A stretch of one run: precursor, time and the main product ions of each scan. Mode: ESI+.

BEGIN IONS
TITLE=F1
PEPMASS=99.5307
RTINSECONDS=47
88.023 100
90.527 22
90.851 5
91.262 2
91.320 4
97.026 15
99.531 25
END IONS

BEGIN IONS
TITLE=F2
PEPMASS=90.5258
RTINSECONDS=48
79.050 5
88.023 100
END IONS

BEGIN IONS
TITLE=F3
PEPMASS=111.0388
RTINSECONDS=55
79.017 25
88.023 100
97.030 33
100.034 16
END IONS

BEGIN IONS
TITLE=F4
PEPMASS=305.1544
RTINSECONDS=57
110.099 5
147.077 8
173.132 7
175.079 2
189.045 7
190.865 4
198.017 6
209.063 6
212.919 8
219.127 10
226.913 7
229.080 10
233.888 9
242.898 5
245.892 7
258.910 6
258.974 6
271.331 2
279.925 7
285.277 5
286.945 5
288.162 4
289.113 7
291.694 2
294.183 7
303.124 6
305.157 100
END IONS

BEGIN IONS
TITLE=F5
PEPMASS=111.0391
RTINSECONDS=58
74.974 19
79.018 100
88.021 67
92.988 50
100.090 39
107.958 29
END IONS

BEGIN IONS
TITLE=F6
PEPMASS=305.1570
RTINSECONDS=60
87.101 12
132.099 9
159.096 8
165.048 6
172.039 8
173.049 6
174.106 7
175.067 15
187.091 4
199.173 8
212.071 8
219.048 9
230.932 6
231.927 8
233.896 13
233.986 11
248.945 13
259.083 8
259.909 7
267.099 5
268.052 11
268.922 6
278.948 7
283.899 8
284.048 5
287.922 10
288.144 8
305.158 100
END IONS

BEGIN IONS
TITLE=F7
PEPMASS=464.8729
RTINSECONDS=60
292.292 31
298.839 29
308.902 22
314.856 28
332.869 35
334.861 18
347.906 17
348.895 22
350.872 29
356.803 37
362.809 28
368.890 42
392.818 18
393.768 23
395.824 22
396.856 21
399.867 22
410.845 56
422.161 29
427.831 21
428.858 54
429.854 18
432.309 20
433.164 23
446.868 100
447.859 26
448.861 18
464.872 82
END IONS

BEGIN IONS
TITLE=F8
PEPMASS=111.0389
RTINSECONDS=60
79.016 18
87.005 29
88.024 100
92.990 13
97.029 78
99.013 11
100.128 5
END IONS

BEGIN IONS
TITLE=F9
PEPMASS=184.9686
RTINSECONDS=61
96.994 9
97.962 26
98.068 4
124.977 42
125.989 15
134.983 32
144.004 16
148.976 9
151.976 11
152.950 11
156.969 16
158.993 20
162.003 47
162.069 19
163.963 25
166.962 13
166.984 16
170.053 13
172.968 21
184.971 100
END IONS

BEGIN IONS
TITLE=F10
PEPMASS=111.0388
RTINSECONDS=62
88.023 100
92.983 9
97.026 20
100.029 11
109.037 2
END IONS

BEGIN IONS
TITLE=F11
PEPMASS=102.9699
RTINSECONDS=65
84.960 100
85.076 3
88.023 55
97.031 19
102.969 20
END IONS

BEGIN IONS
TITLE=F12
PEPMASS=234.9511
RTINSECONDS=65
87.043 5
112.992 7
115.009 5
171.032 5
171.049 5
172.969 10
180.917 1
181.039 7
189.044 7
192.111 8
198.933 24
199.061 6
200.805 3
202.942 4
207.035 6
207.056 6
211.083 7
211.990 6
219.051 21
230.945 2
233.082 5
234.952 100
END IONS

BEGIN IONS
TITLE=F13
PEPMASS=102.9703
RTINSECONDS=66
84.960 100
88.022 32
89.031 5
97.033 22
102.971 11
END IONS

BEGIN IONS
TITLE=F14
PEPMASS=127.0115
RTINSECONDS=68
84.959 100
89.963 54
100.991 56
102.970 90
115.032 69
118.926 52
120.979 79
END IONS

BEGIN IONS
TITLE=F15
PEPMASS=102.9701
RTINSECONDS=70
84.961 100
END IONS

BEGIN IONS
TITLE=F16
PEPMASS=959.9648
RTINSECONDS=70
166.215 1
304.878 1
504.731 1
620.737 2
750.733 2
755.068 4
798.663 1
825.958 1
836.315 5
882.177 2
912.621 2
941.475 1
946.952 3
957.999 7
959.964 100
END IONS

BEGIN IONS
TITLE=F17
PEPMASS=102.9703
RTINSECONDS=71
84.960 100
88.024 12
97.031 14
98.030 14
102.971 35
END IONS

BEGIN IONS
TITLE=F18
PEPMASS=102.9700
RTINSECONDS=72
84.961 100
88.026 35
97.031 28
102.972 30
END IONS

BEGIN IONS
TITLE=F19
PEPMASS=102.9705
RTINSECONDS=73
79.016 17
84.960 100
88.024 70
88.056 20
102.969 25
END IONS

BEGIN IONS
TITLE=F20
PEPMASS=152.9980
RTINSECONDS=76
106.993 36
116.000 6
124.998 22
133.980 52
134.082 28
134.985 19
142.984 46
152.999 100
END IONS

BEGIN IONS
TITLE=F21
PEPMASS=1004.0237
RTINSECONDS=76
157.083 38
179.023 4
484.318 12
677.964 8
682.807 7
704.127 8
719.159 3
789.998 2
822.677 7
824.658 13
869.296 6
874.555 5
878.674 8
884.012 11
922.039 10
943.992 100
944.988 20
END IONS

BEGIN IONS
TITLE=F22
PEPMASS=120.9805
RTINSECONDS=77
84.961 85
85.929 3
102.970 100
120.979 74
END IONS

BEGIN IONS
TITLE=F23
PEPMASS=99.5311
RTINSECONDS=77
82.015 26
87.993 29
88.027 100
96.021 43
97.030 73
END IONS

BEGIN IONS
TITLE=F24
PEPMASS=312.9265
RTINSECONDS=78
149.055 11
181.042 6
197.220 11
205.896 9
215.055 9
215.883 4
219.072 2
233.894 9
248.895 7
258.880 15
272.890 6
274.885 7
276.906 32
277.911 14
278.907 24
287.907 12
292.885 3
293.912 9
294.920 100
295.910 20
305.712 3
308.908 15
311.248 12
END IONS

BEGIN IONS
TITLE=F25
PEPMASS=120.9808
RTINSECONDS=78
84.959 100
85.028 2
88.029 5
102.971 38
120.979 26
END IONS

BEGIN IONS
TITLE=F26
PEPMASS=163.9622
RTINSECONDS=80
125.885 19
126.992 100
133.978 45
145.055 31
END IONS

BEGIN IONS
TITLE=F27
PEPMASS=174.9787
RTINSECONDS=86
97.007 15
106.989 19
140.173 3
143.019 11
156.974 33
158.004 25
174.976 100
END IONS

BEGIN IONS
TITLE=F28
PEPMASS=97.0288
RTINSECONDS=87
78.998 98
79.072 26
88.026 100
END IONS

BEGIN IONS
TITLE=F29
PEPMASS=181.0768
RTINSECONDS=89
106.963 54
141.954 33
142.970 10
143.983 30
144.996 40
147.973 46
159.970 100
163.000 54
163.064 12
163.936 15
163.959 34
166.073 26
171.013 13
177.974 55
END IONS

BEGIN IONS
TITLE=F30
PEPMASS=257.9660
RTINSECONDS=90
89.067 16
129.053 13
133.088 21
133.114 9
199.926 7
205.912 14
215.033 11
215.943 12
221.926 15
234.952 21
236.947 10
239.149 100
240.153 52
252.958 10
END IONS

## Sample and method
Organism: Homo sapiens
Acquired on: maXis
Preparation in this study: Skin swabbed with moist swab (50% ethanol), extracted in ethanol-water 1:1, internal standards sulfadimethoxine and sulfachloropyridazine; reverse phase C18, ESI positive, maXis QTOF.
Study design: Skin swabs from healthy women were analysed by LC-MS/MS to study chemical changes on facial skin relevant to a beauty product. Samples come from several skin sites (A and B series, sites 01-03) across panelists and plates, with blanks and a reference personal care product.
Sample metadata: clinical group: healthy; extract: ethanol-water 1:1; method: C18 reverse phase, ESI positive, maXis; material: facial skin swab
Project: Shiseido skin samples
